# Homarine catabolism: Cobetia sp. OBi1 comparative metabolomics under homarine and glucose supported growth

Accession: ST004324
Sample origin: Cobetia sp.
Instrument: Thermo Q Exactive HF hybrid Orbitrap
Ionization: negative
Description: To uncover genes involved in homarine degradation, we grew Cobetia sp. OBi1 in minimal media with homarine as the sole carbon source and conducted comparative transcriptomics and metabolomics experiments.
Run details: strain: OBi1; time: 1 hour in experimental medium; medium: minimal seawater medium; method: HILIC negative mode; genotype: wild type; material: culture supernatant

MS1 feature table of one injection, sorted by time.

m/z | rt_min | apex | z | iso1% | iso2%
61.998 | 21.31 | 2.0e5 | - | - | -
256.891 | 21.31 | 8.4e4 | - | - | -
299.067 | 21.33 | 5.4e4 | - | - | -
244.906 | 21.34 | 8.3e4 | - | - | -
178.934 | 21.34 | 7.9e4 | - | - | -
164.939 | 21.36 | 6.7e4 | - | - | -
108.032 | 21.36 | 6.3e4 | - | - | -
85.003 | 21.36 | 6.0e4 | - | - | -
288.887 | 21.38 | 7.7e4 | - | - | -
61.009 | 21.38 | 7.5e4 | - | - | -
137.071 | 21.38 | 7.2e4 | - | - | -
158.055 | 21.38 | 6.1e4 | - | - | -
354.879 | 21.39 | 6.3e4 | - | - | -
100.003 | 21.41 | 1.5e5 | - | - | -
258.100 | 21.41 | 1.1e5 | - | - | -
227.595 | 21.41 | 9.4e4 | - | - | -
174.042 | 21.41 | 7.7e4 | - | - | -
61.004 | 21.41 | 7.5e4 | - | - | -
199.170 | 21.41 | 7.2e4 | - | - | -
118.004 | 21.41 | 6.9e4 | - | - | -
192.089 | 21.41 | 6.6e4 | - | - | -
94.004 | 21.42 | 2.4e5 | - | - | -
117.020 | 21.42 | 1.4e5 | - | - | -
153.066 | 21.42 | 7.9e4 | - | - | -
157.086 | 21.42 | 5.9e4 | - | - | -
211.063 | 21.42 | 5.2e4 | - | - | -
107.037 | 21.44 | 1.2e5 | - | - | -
151.070 | 21.44 | 7.0e4 | - | - | -
164.057 | 21.44 | 6.6e4 | - | - | -
160.070 | 21.44 | 6.0e4 | - | - | -
188.954 | 21.44 | 6.0e4 | - | - | -
76.990 | 21.44 | 5.6e4 | - | - | -
197.083 | 21.44 | 5.4e4 | - | - | -
206.163 | 21.45 | 8.0e4 | - | - | -
212.132 | 21.45 | 6.9e4 | - | - | -
182.047 | 21.47 | 7.7e4 | - | - | -
112.051 | 21.47 | 7.7e4 | - | - | -
111.937 | 21.47 | 5.6e4 | - | - | -
334.896 | 21.47 | 5.2e4 | - | - | -
257.116 | 21.49 | 6.9e4 | - | - | -
88.039 | 21.49 | 5.7e4 | - | - | -
114.019 | 21.50 | 3.6e5 | - | - | -
96.019 | 21.50 | 9.2e4 | - | - | -
123.480 | 21.50 | 5.9e4 | - | - | -
93.019 | 21.50 | 5.5e4 | - | - | -
148.113 | 21.50 | 5.0e4 | - | - | -
117.928 | 21.52 | 5.8e4 | - | - | -
139.937 | 21.53 | 4.9e4 | - | - | -
157.011 | 21.55 | 1.3e5 | - | - | -
234.100 | 21.56 | 5.0e4 | - | - | -
178.062 | 21.58 | 2.7e5 | - | - | -
199.062 | 21.58 | 1.6e5 | - | - | -
117.020 | 21.58 | 1.4e5 | - | - | -
61.027 | 21.58 | 7.4e4 | - | - | -
253.085 | 21.58 | 7.3e4 | - | - | -
170.057 | 21.58 | 6.9e4 | - | - | -
392.865 | 21.58 | 5.8e4 | - | - | -
138.030 | 21.60 | 2.7e5 | - | - | -
217.073 | 21.60 | 1.5e5 | - | - | -
151.070 | 21.60 | 8.9e4 | - | - | -
129.045 | 21.60 | 6.2e4 | - | - | -
168.961 | 21.60 | 6.1e4 | - | - | -
248.080 | 21.60 | 6.0e4 | - | - | -
188.046 | 21.60 | 5.9e4 | - | - | -
188.066 | 21.60 | 5.2e4 | - | - | -
207.052 | 21.61 | 6.1e4 | - | - | -
123.008 | 21.61 | 5.1e4 | - | - | -
325.185 | 21.63 | 8.0e4 | - | - | -
154.947 | 21.63 | 7.8e4 | - | - | -
146.024 | 21.63 | 7.0e4 | - | - | -
346.878 | 21.63 | 5.8e4 | - | - | -
92.050 | 21.64 | 2.9e5 | - | - | -
214.081 | 21.66 | 2.5e5 | - | - | -
94.004 | 21.66 | 2.1e5 | - | - | -
229.073 | 21.66 | 8.5e4 | - | - | -
93.019 | 21.66 | 8.5e4 | - | - | -
125.071 | 21.66 | 7.7e4 | - | - | -
61.027 | 21.66 | 6.2e4 | - | - | -
164.046 | 21.67 | 4.3e5 | - | - | -
137.035 | 21.67 | 4.1e5 | - | - | -
152.046 | 21.67 | 3.7e5 | - | - | -
96.008 | 21.67 | 3.0e5 | - | - | -
132.039 | 21.67 | 9.4e4 | - | - | -
61.036 | 21.67 | 8.9e4 | - | - | -
139.062 | 21.67 | 8.0e4 | - | - | -
143.045 | 21.67 | 7.6e4 | - | - | -
231.089 | 21.67 | 7.1e4 | - | - | -
174.031 | 21.67 | 7.1e4 | - | - | -
131.061 | 21.67 | 5.4e4 | - | - | -
150.030 | 21.69 | 3.2e5 | - | - | -
206.163 | 21.69 | 7.7e4 | - | - | -
218.105 | 21.69 | 7.5e4 | - | - | -
139.014 | 21.69 | 7.4e4 | - | - | -
192.041 | 21.71 | 5.4e4 | - | - | -
123.067 | 21.71 | 5.3e4 | - | - | -
354.879 | 21.71 | 5.3e4 | - | - | -
252.101 | 21.72 | 5.0e4 | - | - | -
194.057 | 21.74 | 9.0e4 | - | - | -
108.032 | 21.74 | 8.2e4 | - | - | -
158.055 | 21.74 | 8.2e4 | - | - | -
